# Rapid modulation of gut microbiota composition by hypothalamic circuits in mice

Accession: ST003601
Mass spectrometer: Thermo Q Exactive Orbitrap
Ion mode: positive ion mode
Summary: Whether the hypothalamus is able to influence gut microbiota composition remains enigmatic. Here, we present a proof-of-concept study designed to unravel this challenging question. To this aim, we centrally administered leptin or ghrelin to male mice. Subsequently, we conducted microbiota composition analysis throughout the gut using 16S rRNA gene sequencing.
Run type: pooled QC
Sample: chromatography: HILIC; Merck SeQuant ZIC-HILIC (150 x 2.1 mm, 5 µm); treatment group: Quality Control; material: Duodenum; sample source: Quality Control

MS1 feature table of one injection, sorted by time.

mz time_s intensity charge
272.124 216 1.6e5 -
232.181 216 1.1e5 -
126.066 216 9.5e4 -
718.537 216 8.5e4 1
454.266 216 7.7e4 -
256.300 216 4.8e4 -
486.291 216 3.4e4 -
463.251 216 2.1e4 -
342.336 219 9.8e5 1
366.336 219 5.4e5 -
140.071 219 1.6e5 -
343.197 219 7.8e4 -
331.161 219 6.8e4 -
95.064 219 5.2e4 -
393.151 219 5.0e4 -
240.123 219 4.1e4 -
133.061 222 9.4e5 1
464.282 222 5.8e5 1
228.268 222 4.9e5 1
83.058 222 4.8e5 -
258.279 222 4.7e5 -
94.052 222 4.1e5 1
72.081 222 2.6e5 -
367.237 222 2.3e5 -
125.096 222 1.9e5 -
647.339 222 1.9e5 1
83.081 222 1.8e5 -
115.050 222 1.8e5 -
257.113 222 1.5e5 -
320.294 222 1.1e5 -
690.506 222 1.1e5 1
256.263 222 9.7e4 -
340.321 222 7.3e4 -
522.286 222 5.1e4 -
131.016 222 4.9e4 -
108.081 222 4.5e4 -
220.170 222 4.2e4 -
387.223 222 3.8e4 -
497.304 222 3.2e4 -
550.340 222 2.8e4 -
224.185 222 2.2e4 -
154.123 226 4.5e5 1
519.336 226 3.6e5 -
152.107 226 3.3e5 1
194.117 226 2.6e5 -
519.326 226 2.6e5 1
400.378 226 2.4e5 -
306.111 226 2.1e5 -
251.106 226 1.9e5 -
240.196 226 1.2e5 -
502.310 226 1.2e5 -
228.232 226 1.2e5 -
651.346 226 8.0e4 -
151.046 226 5.4e4 -
369.216 226 5.1e4 -
129.331 226 3.6e4 -
212.128 226 3.5e4 -
306.279 226 2.8e4 -
145.979 226 2.7e4 -
180.102 226 2.3e4 -
91.058 226 2.2e4 -
99.063 226 2.1e4 -
185.103 226 2.0e4 -
230.248 229 8.0e5 -
414.372 229 3.5e5 -
428.388 229 3.4e5 1
446.224 229 1.2e5 -
442.367 229 5.7e4 -
498.324 229 4.7e4 1
97.063 229 2.7e4 -
221.110 232 2.8e5 -
372.347 232 1.9e5 -
66.034 232 1.5e5 -
144.175 232 1.4e5 -
178.159 232 9.9e4 -
426.372 232 8.8e4 1
402.198 232 4.9e4 -
81.064 232 4.5e4 -
517.382 232 3.0e4 -
206.154 232 2.6e4 -
102.091 235 5.7e5 -
232.181 235 1.1e5 -
517.370 235 8.5e4 -
92.002 235 6.9e4 -
326.207 235 6.8e4 -
183.076 235 5.7e4 -
236.201 235 4.5e4 -
412.357 235 4.0e4 -
371.192 235 3.8e4 -
534.356 235 3.6e4 -
442.229 235 2.7e4 -
442.266 235 2.3e4 -
440.250 235 2.3e4 -
430.404 239 5.0e5 -
517.347 239 8.7e4 -
196.133 239 7.1e4 -
503.315 239 5.7e4 -
258.206 239 5.2e4 -
131.156 239 3.6e4 -
83.072 239 2.9e4 -
316.150 239 2.4e4 -
496.272 242 2.6e5 1
514.283 242 2.1e5 1
182.154 242 1.5e5 -
106.053 242 8.5e4 -
545.293 242 6.4e4 -
186.185 242 6.3e4 -
562.320 242 5.7e4 -
403.164 242 4.6e4 -
164.143 242 3.9e4 -
132.826 242 2.9e4 -
414.234 242 2.2e4 -
82.048 245 6.6e5 1
175.126 245 4.4e5 -
580.243 245 7.3e4 1
211.108 245 3.6e4 -
478.261 245 3.5e4 -
182.009 245 2.5e4 -
99.055 245 2.1e4 -
155.154 249 2.0e5 -
83.040 249 1.8e5 -
83.080 249 1.8e5 -
601.318 249 4.6e4 -
526.265 249 4.0e4 -
188.164 249 3.5e4 -
661.317 249 2.7e4 -
534.309 252 2.8e5 1
212.118 252 2.7e5 -
134.060 252 1.1e5 -
200.164 252 5.1e4 -
290.134 252 4.2e4 -
788.542 252 4.2e4 -
536.265 252 3.3e4 -
575.372 252 2.6e4 -
80.033 252 2.1e4 -
190.159 255 8.6e5 1
123.055 255 7.6e5 -
82.048 255 6.6e5 1
118.086 255 5.8e5 -
344.315 255 4.1e5 -
180.138 255 4.0e5 -
222.185 255 4.0e5 1
226.123 255 2.6e5 -
72.081 255 2.5e5 -
326.109 255 1.7e5 -
375.187 255 1.6e5 -
496.327 255 1.4e5 -
186.222 255 1.3e5 1
513.299 255 1.3e5 1
498.288 255 1.2e5 1
227.139 255 1.1e5 -
387.187 255 9.7e4 -
144.138 255 9.5e4 -
215.139 255 8.7e4 -
196.112 255 8.6e4 -
229.118 255 8.5e4 -
247.129 255 8.2e4 -
513.353 255 8.1e4 -
126.055 255 6.0e4 -
357.212 255 4.6e4 -
162.128 255 4.4e4 -
262.180 255 4.1e4 -
353.222 255 3.9e4 -
402.357 255 3.8e4 -
790.556 255 3.1e4 -
187.108 255 3.1e4 -
359.192 255 2.8e4 -
167.090 255 2.8e4 -
401.239 255 2.7e4 -
95.085 255 2.6e4 -
87.063 255 2.6e4 -
384.347 255 2.5e4 -
214.144 255 2.4e4 -
155.107 258 1.7e5 -
173.132 258 1.4e5 -
792.575 258 1.4e5 1
261.108 258 1.2e5 -
165.127 258 1.2e5 -
219.097 258 9.9e4 -
103.955 258 9.6e4 -
320.160 258 7.6e4 -
767.400 258 7.2e4 -
794.589 258 6.5e4 -
184.108 258 5.0e4 -
239.139 258 4.3e4 -
148.060 258 3.9e4 -
111.092 258 3.5e4 -
601.354 258 3.4e4 -
244.129 258 3.2e4 -
228.159 258 2.4e4 -
477.309 258 2.3e4 -
440.336 258 2.2e4 -
269.101 262 4.7e5 -
104.107 262 3.3e5 -
67.042 262 2.8e5 -
764.543 262 1.9e5 1
67.025 262 1.0e5 -
573.356 262 7.4e4 -
783.393 262 7.1e4 -
781.380 262 6.4e4 -
121.039 262 5.9e4 -
369.217 262 5.5e4 -
556.330 262 3.2e4 -
142.159 262 3.1e4 -
224.011 262 2.5e4 -
188.201 265 8.1e5 -
108.068 265 6.4e5 -
766.559 265 4.1e5 1
98.060 265 3.3e5 -
141.113 265 2.3e5 -
166.072 265 1.5e5 -
312.130 265 1.3e5 -
82.053 265 8.3e4 -
70.065 265 5.0e4 -
373.207 265 4.9e4 -
105.953 265 4.2e4 -
158.154 265 3.5e4 -
404.142 268 8.9e5 1
240.195 268 3.4e5 1
72.081 268 2.7e5 -
60.081 268 1.5e5 -
208.169 268 1.2e5 -
119.034 268 9.3e4 -
172.206 268 3.7e4 -
577.517 268 2.4e4 -
71.013 268 2.2e4 -
178.072 271 9.2e5 -
102.091 271 6.5e5 -
64.016 271 3.5e5 -
137.055 271 2.9e5 -
137.034 271 2.2e5 -
79.990 271 2.0e5 -
444.383 271 1.8e5 1
636.342 271 1.8e5 1
137.086 271 1.1e5 -
137.060 271 1.0e5 -
200.054 271 1.0e5 -
634.326 271 9.7e4 -
136.038 271 8.9e4 -
254.211 271 8.7e4 -
266.175 271 7.5e4 -
138.030 271 6.0e4 -
135.066 271 5.9e4 -
137.069 271 5.8e4 -
272.160 271 5.4e4 -
137.026 271 5.2e4 -
122.071 271 5.1e4 -
442.367 271 5.0e4 -
87.055 271 4.6e4 -
268.140 271 4.6e4 -
165.102 271 3.6e4 -
552.207 271 3.3e4 -
130.123 271 3.1e4 -
85.076 271 2.9e4 -
131.081 271 2.9e4 -
82.048 275 7.6e5 -
151.061 275 7.4e5 1
84.057 275 7.0e5 -
83.058 275 5.8e5 -
79.029 275 5.1e5 -
274.081 275 5.1e5 -
60.045 275 4.6e5 1
61.040 275 4.6e5 -
94.053 275 4.5e5 -
175.002 275 4.5e5 -
154.072 275 3.8e5 -
650.321 275 3.5e5 1
110.035 275 2.2e5 -
119.035 275 2.0e5 -
295.066 275 1.8e5 -
885.570 275 1.7e5 -
182.103 275 1.1e5 -
184.133 275 8.7e4 -
414.336 275 8.6e4 -
160.062 275 8.1e4 -
210.135 275 5.3e4 -
95.063 275 5.0e4 -
494.370 275 4.5e4 -
277.996 275 4.3e4 -
126.128 275 4.3e4 -
139.086 275 4.1e4 -
230.247 275 4.0e4 -
420.331 275 3.5e4 -
342.300 275 3.4e4 -
577.214 275 3.0e4 -
68.045 275 2.9e4 -
72.044 275 2.7e4 -
112.076 275 2.5e4 -
652.337 278 7.1e5 1
174.149 278 6.0e5 -
178.134 278 5.9e5 -
142.123 278 1.8e5 -
250.104 278 1.5e5 -
174.102 278 8.3e4 -
150.058 278 7.5e4 -
671.218 278 5.3e4 -
76.076 278 4.5e4 -
224.114 278 4.2e4 -
480.354 278 4.1e4 -
97.040 278 4.0e4 -
209.138 278 3.8e4 -
155.081 278 3.6e4 -
357.355 278 3.5e4 -
136.021 278 2.2e4 -
344.315 281 5.6e5 1
96.064 281 4.3e5 -
272.100 281 4.0e5 -
387.223 281 8.3e4 -
236.201 281 7.7e4 -
163.123 281 4.0e4 -
175.131 281 3.1e4 -
433.283 281 2.7e4 -
566.227 281 2.6e4 -
89.079 281 2.1e4 -
196.170 284 6.8e5 1
118.086 284 6.5e5 -
123.100 284 3.1e5 -
150.127 284 2.9e5 -
316.211 284 1.7e5 -
145.985 284 1.4e5 -
430.368 284 1.2e5 -
84.044 284 1.1e5 -
331.095 284 7.6e4 -
267.097 284 7.2e4 -
143.081 284 6.2e4 -
589.351 284 5.6e4 -
95.056 284 4.8e4 -
227.043 284 4.3e4 -
108.057 284 3.9e4 -
251.185 284 3.7e4 -
222.149 284 3.3e4 -
241.118 284 3.3e4 -
115.075 284 2.9e4 -
332.145 284 2.8e4 -
158.117 284 2.4e4 -
80.033 284 2.3e4 -
211.069 288 2.1e5 -
136.112 288 1.2e5 -
171.076 288 9.2e4 -
150.077 288 4.4e4 -
163.062 288 3.0e4 -
304.300 288 3.0e4 -
227.175 288 2.2e4 -
130.050 291 9.1e5 1
172.060 291 2.9e5 -
446.399 291 1.8e5 1
386.362 291 1.5e5 -
183.092 291 1.3e5 -
115.123 291 1.2e5 -
129.066 291 1.0e5 -
144.065 291 8.8e4 -
340.125 291 8.7e4 -
272.185 291 8.1e4 -
173.107 291 6.0e4 -
147.076 291 4.5e4 -
742.537 291 4.3e4 -
149.076 291 3.8e4 -
200.107 291 3.3e4 -
164.054 291 2.8e4 -
208.133 291 2.6e4 -
151.046 291 2.5e4 -
134.071 291 2.2e4 -
206.084 294 6.8e5 1
220.100 294 5.9e5 1
182.154 294 3.9e5 1
210.091 294 3.6e5 1
247.129 294 2.1e5 -
229.118 294 2.0e5 -
130.061 294 1.6e5 -
166.065 294 1.5e5 -
258.206 294 8.9e4 -
168.138 294 8.8e4 -
538.281 294 6.0e4 1
361.171 294 5.9e4 -
334.161 294 5.0e4 -
293.149 294 4.6e4 -
356.315 294 4.2e4 -
170.081 294 3.9e4 -
409.244 294 3.7e4 -
740.520 294 3.4e4 -
371.228 294 3.3e4 -
184.060 294 3.1e4 -
238.180 294 2.8e4 -
202.130 294 2.8e4 -
212.164 294 2.6e4 -
428.352 294 2.5e4 -
123.055 298 6.5e5 -
224.107 298 3.3e5 -
514.283 298 2.0e5 1
218.211 298 9.1e4 -
161.136 298 8.0e4 -
291.101 298 4.6e4 -
892.438 298 4.5e4 -
300.289 298 4.3e4 -
151.123 298 4.2e4 -
663.334 298 3.4e4 -
716.521 298 3.4e4 -
232.118 298 2.5e4 -
168.069 298 2.2e4 -
157.170 298 2.1e4 -
